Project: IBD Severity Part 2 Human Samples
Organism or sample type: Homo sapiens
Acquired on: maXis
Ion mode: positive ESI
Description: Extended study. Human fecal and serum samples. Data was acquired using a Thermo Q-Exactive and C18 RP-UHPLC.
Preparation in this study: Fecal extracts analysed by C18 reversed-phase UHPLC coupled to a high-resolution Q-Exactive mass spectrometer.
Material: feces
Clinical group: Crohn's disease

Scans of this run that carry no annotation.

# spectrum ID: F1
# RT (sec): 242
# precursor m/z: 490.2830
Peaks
173.1282 1000; 205.1185 633;
118.0865 402; 201.1244 252;
244.1274 180; 72.0806 164;
84.0810 155; 159.1128 151;
226.1218 104; 129.1019 96;
159.0902 92; 373.1878 89;
371.2425 80; 272.1599 76
//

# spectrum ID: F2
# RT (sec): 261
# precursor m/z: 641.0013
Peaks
599.2889 1000; 333.0604 711;
448.7159 664; 634.9106 492;
540.9723 484; 450.8631 477;
568.3328 453
//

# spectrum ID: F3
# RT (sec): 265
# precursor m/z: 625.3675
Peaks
622.0286 1000; 623.0304 268;
468.2493 254; 593.3321 232;
540.0051 169; 594.3366 107;
344.1731 86; 469.2501 74;
558.0170 58; 393.9732 31;
301.1537 30; 475.9923 30
//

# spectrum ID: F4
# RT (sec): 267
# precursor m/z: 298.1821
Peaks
126.0901 1000; 166.0872 628;
285.1595 628; 83.0857 477;
152.0715 369; 180.1003 352;
178.0890 196; 124.0766 153;
272.1466 144; 207.0366 142;
211.1220 111; 212.1294 109;
286.1658 103; 232.0158 97
//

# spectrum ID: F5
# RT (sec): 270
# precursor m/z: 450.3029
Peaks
430.3303 1000; 128.0711 296;
431.3371 279; 273.2160 59;
432.3355 52; 404.2955 47;
255.2147 38; 156.1011 37;
156.0778 37
//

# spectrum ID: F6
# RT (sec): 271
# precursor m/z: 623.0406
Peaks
540.0055 1000; 468.2478 458;
593.3318 350; 558.0162 317;
477.9886 225; 344.1724 196;
475.9914 183; 393.9701 162;
455.9882 144; 413.9761 119;
469.2556 118; 541.0038 102;
331.9505 95; 415.9693 94
//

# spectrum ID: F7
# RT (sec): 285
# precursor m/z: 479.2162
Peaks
238.1216 1000; 268.1340 155;
239.1261 123; 211.1130 85;
91.0534 76; 182.0967 75;
210.0869 63; 224.0890 59;
398.6685 42; 149.8577 37
//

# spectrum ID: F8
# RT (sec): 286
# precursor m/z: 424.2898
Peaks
424.2846 1000; 406.2767 146;
408.2879 77; 158.0994 53;
362.2840 47; 257.0366 32;
284.8875 31; 296.0201 31;
113.0744 30; 108.0556 28
//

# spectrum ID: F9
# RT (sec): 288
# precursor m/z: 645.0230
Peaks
133.0858 1000; 89.0595 994;
124.0806 424; 102.0679 374;
144.0768 246; 177.1111 227;
87.0433 221; 188.1029 174;
146.0946 154; 481.2599 145;
73.0277 140; 80.0554 133;
166.0926 123; 243.1166 119
//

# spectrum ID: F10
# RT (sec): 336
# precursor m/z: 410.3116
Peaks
410.3062 1000; 80.9498 61;
295.1966 51; 84.9618 50
//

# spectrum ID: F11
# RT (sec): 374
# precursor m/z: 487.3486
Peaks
411.2068 1000; 357.1748 579;
375.1846 324; 403.1766 305;
421.1889 299; 439.1994 271;
385.1679 232; 358.1798 226;
393.1945 181; 412.2104 166;
429.2226 159; 339.1611 158;
359.1865 149; 376.1865 139
//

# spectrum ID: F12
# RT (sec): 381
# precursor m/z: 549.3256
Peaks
489.2964 1000; 490.3035 270;
444.8358 97; 337.2513 82;
90.9756 72; 109.1000 72;
435.2468 72; 488.0478 72;
163.1117 67; 344.8662 67;
82.9492 66; 107.0904 66
//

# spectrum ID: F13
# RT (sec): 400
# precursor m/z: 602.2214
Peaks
292.0883 1000; 438.1626 663;
147.0802 547; 278.0738 448;
293.0903 277; 294.0882 267;
456.1721 219; 440.1596 205;
439.1629 189; 279.0688 100;
295.0916 96; 457.1749 95;
281.0778 78; 458.1729 63
//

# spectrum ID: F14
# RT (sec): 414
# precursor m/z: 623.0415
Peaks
540.0048 1000; 477.9904 371;
558.0145 357; 475.9940 203;
393.9714 164; 455.9861 159;
331.9547 139; 413.9762 139;
541.0107 122; 351.9573 99;
415.9759 90; 478.9796 55;
311.9462 52; 457.9850 50
//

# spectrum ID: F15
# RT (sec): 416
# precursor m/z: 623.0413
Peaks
623.0320 1000; 540.0059 935;
477.9920 367; 558.0165 313;
475.9946 210; 393.9709 161;
413.9734 139; 415.9707 138;
455.9895 137; 331.9508 130;
541.0114 91; 559.0144 53;
395.9651 41; 165.0931 39
//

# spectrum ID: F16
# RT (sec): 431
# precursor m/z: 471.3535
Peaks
317.2126 1000; 235.1690 838;
135.1160 826; 189.1641 726;
175.1483 713; 271.2056 514;
217.1595 468; 119.0851 466;
121.1005 409; 149.0957 397;
133.1025 392; 453.3354 392;
161.1327 368; 425.3425 325
//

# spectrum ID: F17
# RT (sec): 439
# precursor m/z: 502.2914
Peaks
451.2738 1000; 433.2613 909;
415.2523 661; 452.2766 338;
397.2400 225; 416.2575 190;
434.2646 177; 453.2812 45;
398.2497 43; 469.2827 38;
500.2611 34; 435.2692 32
//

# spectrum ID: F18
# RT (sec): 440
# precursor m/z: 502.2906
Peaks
451.2741 1000; 415.2530 656;
433.2631 620; 452.2742 380;
397.2431 264; 434.2652 189;
416.2553 133; 500.2528 54;
417.2527 40; 398.2378 39;
500.7574 34
//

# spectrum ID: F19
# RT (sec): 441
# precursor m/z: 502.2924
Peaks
451.2738 1000; 433.2635 677;
415.2523 534; 434.2650 271;
397.2412 267; 452.2768 242;
416.2593 119; 398.2406 108;
453.2730 62; 499.3421 56;
500.7527 51; 500.3363 37;
469.2841 36; 399.2469 32
//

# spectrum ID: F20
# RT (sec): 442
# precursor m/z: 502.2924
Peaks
451.2737 1000; 433.2626 656;
415.2515 293; 452.2735 256;
397.2419 244; 434.2664 159;
398.2393 145; 461.2554 63;
499.3381 54; 500.7503 54;
416.2500 49; 453.2749 47;
369.1858 43; 435.2603 40
//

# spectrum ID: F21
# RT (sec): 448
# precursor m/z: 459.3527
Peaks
165.0910 1000; 449.2590 217;
166.0941 152; 413.2369 119;
137.0927 93; 450.2625 93;
457.3678 85; 431.2499 83;
109.1020 53; 122.1046 48;
414.2367 37; 213.1658 34;
189.1663 34; 161.1304 33
//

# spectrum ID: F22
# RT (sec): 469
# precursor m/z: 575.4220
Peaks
307.1614 1000
//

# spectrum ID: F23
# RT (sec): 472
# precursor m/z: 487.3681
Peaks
487.3616 1000; 80.9480 88;
405.0786 69; 279.2053 57;
418.3205 56
//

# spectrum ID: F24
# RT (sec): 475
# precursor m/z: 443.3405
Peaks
443.3341 1000; 165.0905 145;
111.0798 50
//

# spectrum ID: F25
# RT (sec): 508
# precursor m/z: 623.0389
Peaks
623.0316 1000; 540.0060 724;
477.9900 255; 558.0142 180;
455.9866 166; 475.9905 110;
393.9694 87; 331.9545 82;
457.9849 81; 415.9682 73;
541.0076 63; 351.9604 52;
413.9761 52; 373.9687 47
//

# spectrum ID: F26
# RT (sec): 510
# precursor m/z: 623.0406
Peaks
540.0060 1000; 623.0325 946;
477.9927 336; 558.0177 315;
455.9876 165; 415.9721 165;
475.9899 141; 393.9683 131;
541.0095 80; 331.9527 75;
413.9822 73; 373.9655 46
//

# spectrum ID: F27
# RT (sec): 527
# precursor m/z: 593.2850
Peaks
533.2533 1000; 534.2768 372;
492.2451 323; 460.2429 305;
321.2193 242; 564.2365 231;
564.0233 223; 532.2401 219
//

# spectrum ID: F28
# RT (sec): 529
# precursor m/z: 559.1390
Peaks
559.1304 1000; 559.4140 19
//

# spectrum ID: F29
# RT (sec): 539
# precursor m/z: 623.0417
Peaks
623.0327 1000; 540.0056 706;
477.9897 245; 475.9905 186;
558.0123 136; 455.9893 133;
393.9703 104; 541.0080 98;
415.9696 74; 413.9764 56;
331.9554 53; 291.9401 51;
457.9833 41; 371.9694 36
//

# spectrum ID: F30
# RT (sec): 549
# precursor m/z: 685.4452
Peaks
685.4356 1000
//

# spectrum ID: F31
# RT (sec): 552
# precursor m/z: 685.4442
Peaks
685.4374 1000; 217.9001 36;
345.2448 32; 80.9456 31;
385.2400 31
//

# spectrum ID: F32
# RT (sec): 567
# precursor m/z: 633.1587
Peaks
633.1503 1000; 357.0701 64;
355.0708 32; 225.0449 16;
226.9561 16; 300.0604 16;
356.0711 15; 184.8887 15;
73.0440 14; 80.9493 14;
359.0270 13; 287.0126 13;
361.0240 13; 359.0612 13
//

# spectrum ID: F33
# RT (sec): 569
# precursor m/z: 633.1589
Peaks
633.1503 1000; 357.0698 51;
299.0585 27; 355.0728 27;
223.0604 25; 356.0642 18;
301.0566 15; 224.0679 15;
285.0129 14; 371.1045 11;
343.0070 10; 346.7913 10;
225.0600 10; 75.0444 9
//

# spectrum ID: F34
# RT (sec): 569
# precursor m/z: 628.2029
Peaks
355.0682 1000; 223.0618 661;
285.0105 281; 299.0630 272;
356.0678 252; 371.0987 243;
266.9961 216; 359.0261 216;
281.0503 192; 373.0979 144;
341.0195 142; 225.0507 137;
429.0870 134; 372.1069 107
//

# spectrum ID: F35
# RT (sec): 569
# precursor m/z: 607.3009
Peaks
547.2708 1000; 355.0728 502;
223.0638 386; 359.0287 257;
548.2819 254; 285.0112 150;
299.0656 124; 575.2623 112;
225.0454 108; 371.0941 106;
226.9481 98; 579.3119 93;
332.8194 90; 297.0854 87
//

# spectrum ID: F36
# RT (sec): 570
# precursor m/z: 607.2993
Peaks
607.2912 1000; 547.2709 296;
548.2706 115; 355.0694 96;
285.0098 65; 579.2966 32;
461.2360 31; 223.0648 26;
284.8102 25; 473.2372 23;
549.2728 22; 299.0609 21;
167.0554 19; 359.0298 17
//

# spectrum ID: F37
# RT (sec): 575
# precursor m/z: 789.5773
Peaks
789.5662 1000; 80.9495 79;
284.8083 65; 348.0001 47
//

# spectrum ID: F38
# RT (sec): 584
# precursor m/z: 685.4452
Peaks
216.9259 1000
//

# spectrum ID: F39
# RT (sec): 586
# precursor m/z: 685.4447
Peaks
685.4368 1000; 544.0724 51;
237.1086 50
//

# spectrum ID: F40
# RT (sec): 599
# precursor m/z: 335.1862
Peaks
83.0855 1000; 97.1011 932;
135.1168 745; 69.0704 698;
114.0913 660; 95.0858 659;
81.0699 618; 93.0690 590;
107.0851 574; 121.1005 563;
97.0649 547; 100.0756 545;
111.0809 466; 79.0534 345
//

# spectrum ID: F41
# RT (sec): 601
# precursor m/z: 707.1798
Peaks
707.1735 1000; 551.3214 142;
607.4058 91; 356.0714 84;
284.8188 69; 357.0654 69;
495.2594 62; 244.8441 61;
252.8766 58; 184.8906 55;
432.1058 53; 281.0699 50;
488.7225 50
//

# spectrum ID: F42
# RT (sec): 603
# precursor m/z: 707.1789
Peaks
707.1697 1000; 355.0751 30;
357.0638 28; 223.0603 24;
356.0726 24; 360.0246 19;
225.0427 17; 200.9523 14;
358.0626 13; 299.0610 13;
297.0829 13; 301.0628 12;
431.0811 12; 663.4603 12
//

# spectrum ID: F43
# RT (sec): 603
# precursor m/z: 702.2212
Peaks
355.0688 1000; 371.0990 329;
356.0683 275; 223.0641 247;
299.0641 228; 281.0475 210;
359.0280 210; 429.0847 203;
357.0671 201; 285.0096 154;
341.0128 152; 225.0418 148;
297.0795 133; 372.1039 130
//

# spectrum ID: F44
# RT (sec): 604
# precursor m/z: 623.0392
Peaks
623.0310 1000; 540.0051 713;
477.9883 235; 558.0143 194;
455.9888 115; 475.9912 111;
393.9717 100; 541.0063 84;
415.9721 61; 413.9757 54;
289.9442 39; 351.9595 38;
331.9571 37
//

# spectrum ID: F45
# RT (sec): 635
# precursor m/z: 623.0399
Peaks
623.0318 1000; 540.0045 940;
477.9897 311; 558.0189 193;
475.9920 145; 455.9901 116;
415.9721 102; 413.9768 100;
393.9761 87; 331.9533 76;
395.9667 72; 621.4290 55;
371.9627 41; 327.9485 37
//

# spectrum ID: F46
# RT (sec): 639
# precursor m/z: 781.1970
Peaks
781.1873 1000; 355.0704 126;
356.0712 82; 299.0587 65;
371.1014 41; 429.0869 36;
284.8131 35; 281.0536 35;
357.0663 31; 300.0570 30;
150.0459 27; 358.0691 27;
167.0517 27; 283.0490 25
//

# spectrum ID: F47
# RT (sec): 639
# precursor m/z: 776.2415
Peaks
429.0905 1000; 371.1016 869;
355.0671 835; 223.0638 609;
359.0291 507; 357.0701 493;
299.0583 396; 372.1042 347;
281.0522 301; 356.0761 289;
137.0564 240; 300.0632 238;
297.0788 231; 446.1228 211
//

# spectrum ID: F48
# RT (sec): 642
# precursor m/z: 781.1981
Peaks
781.1880 1000; 357.0678 85;
356.0702 73; 355.0673 69;
299.0628 60; 281.0512 35;
359.0320 34; 224.0641 33;
360.0309 28; 223.0629 26;
371.1039 24; 300.0664 23;
285.0117 22; 431.0892 21
//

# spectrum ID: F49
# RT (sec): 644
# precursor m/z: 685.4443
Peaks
685.4350 1000; 90.9753 90;
383.1317 74; 330.8433 69;
683.3351 56; 610.3636 55;
619.0355 50; 432.3021 49
//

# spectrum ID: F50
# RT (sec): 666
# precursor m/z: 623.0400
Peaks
623.0333 1000; 540.0024 900;
558.0150 491; 477.9828 406;
475.9954 163; 455.9882 131;
393.9740 98; 559.0247 96;
295.1592 88; 218.9197 78;
216.9214 74; 541.0056 74;
158.9628 73; 284.8137 68
//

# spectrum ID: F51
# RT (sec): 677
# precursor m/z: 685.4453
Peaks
685.4387 1000; 216.9220 86;
180.8749 62; 226.9500 55;
480.9749 50; 218.9110 49;
624.9962 45
//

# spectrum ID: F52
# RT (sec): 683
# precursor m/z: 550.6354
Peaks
550.6292 1000; 80.9481 153;
217.0833 84; 107.9673 68;
140.0687 60; 181.9458 55;
226.9565 53; 182.9361 49;
238.8973 49; 123.0430 48;
132.9879 48; 378.1595 45
//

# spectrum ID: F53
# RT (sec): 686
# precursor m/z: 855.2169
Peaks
855.2063 1000; 372.1044 183;
355.0722 147; 356.0742 124;
226.9502 118; 357.0670 116;
216.9193 89; 371.0990 87;
281.0547 85; 90.9761 75;
299.0593 71; 282.8918 59;
373.0965 58; 218.9182 55
//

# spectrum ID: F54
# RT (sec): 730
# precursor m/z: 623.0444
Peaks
540.0069 1000; 216.9215 680;
226.9575 373; 558.0166 221;
158.9639 219; 80.9515 217;
218.9210 187; 477.9859 171;
457.9927 167; 415.9717 162;
393.9720 158; 90.9761 153;
247.9308 143; 291.1154 143
//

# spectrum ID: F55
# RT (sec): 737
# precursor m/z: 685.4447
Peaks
226.9522 1000; 216.9235 974;
158.9621 668; 280.8961 289;
353.8072 257; 64.9791 215;
322.1457 215; 237.1065 212;
341.1548 203; 491.0204 203;
243.9395 183
//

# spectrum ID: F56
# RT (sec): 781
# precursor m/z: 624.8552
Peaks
622.0290 1000; 623.0313 193;
226.9518 175; 540.0099 146;
216.9222 108; 200.9504 43;
158.9648 41; 558.0212 37;
218.9195 34; 477.9968 34;
393.9699 32
//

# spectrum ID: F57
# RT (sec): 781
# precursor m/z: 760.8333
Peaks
226.9501 1000; 216.9245 443;
90.9770 150; 420.8889 117;
336.9267 103; 362.9261 101;
354.8866 100; 352.8919 99;
218.9195 96; 200.9556 96;
80.9488 77; 132.9910 72;
133.9826 70; 422.8875 55
//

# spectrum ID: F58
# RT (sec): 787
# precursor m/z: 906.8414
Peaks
226.9519 1000; 430.9122 477;
362.9263 271; 498.9070 239;
247.1662 239; 158.9617 210;
216.9246 134; 90.9760 133;
200.9523 117; 336.9359 115;
294.9356 95; 124.0871 79;
566.9083 70; 437.8740 69
//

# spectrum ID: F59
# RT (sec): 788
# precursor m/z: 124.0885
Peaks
106.0647 1000; 122.0957 587;
121.0869 503; 79.0549 460;
120.0805 390; 77.0384 341;
107.0721 312; 80.0495 130;
66.0464 98; 91.0410 66;
96.0525 64; 105.0461 63;
92.0464 62; 65.0374 58
//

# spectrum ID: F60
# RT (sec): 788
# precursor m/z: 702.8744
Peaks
226.9513 1000; 362.9261 281;
430.9143 156; 158.9636 124;
294.9407 78; 227.9537 63;
200.9510 36
//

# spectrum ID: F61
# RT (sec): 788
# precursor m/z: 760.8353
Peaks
226.9510 1000; 352.8985 479;
216.9209 300; 420.8877 293;
362.9255 204; 158.9640 198;
354.8930 184; 422.8819 158;
556.8575 129; 294.9424 127;
90.9768 119; 430.9114 106;
284.9117 105; 200.9501 104
//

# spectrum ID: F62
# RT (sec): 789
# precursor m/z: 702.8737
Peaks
226.9511 1000; 362.9253 219;
158.9636 163; 430.9120 105;
294.9375 81; 90.9762 67;
227.9548 43
//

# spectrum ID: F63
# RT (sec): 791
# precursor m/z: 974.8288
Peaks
430.9148 1000; 226.9523 812;
566.8887 575; 498.8989 405;
362.9277 400; 634.8742 256;
702.8621 256; 158.9639 127;
90.9762 92; 294.9353 79;
227.9535 79; 635.8701 65;
567.9005 64; 572.8607 62
//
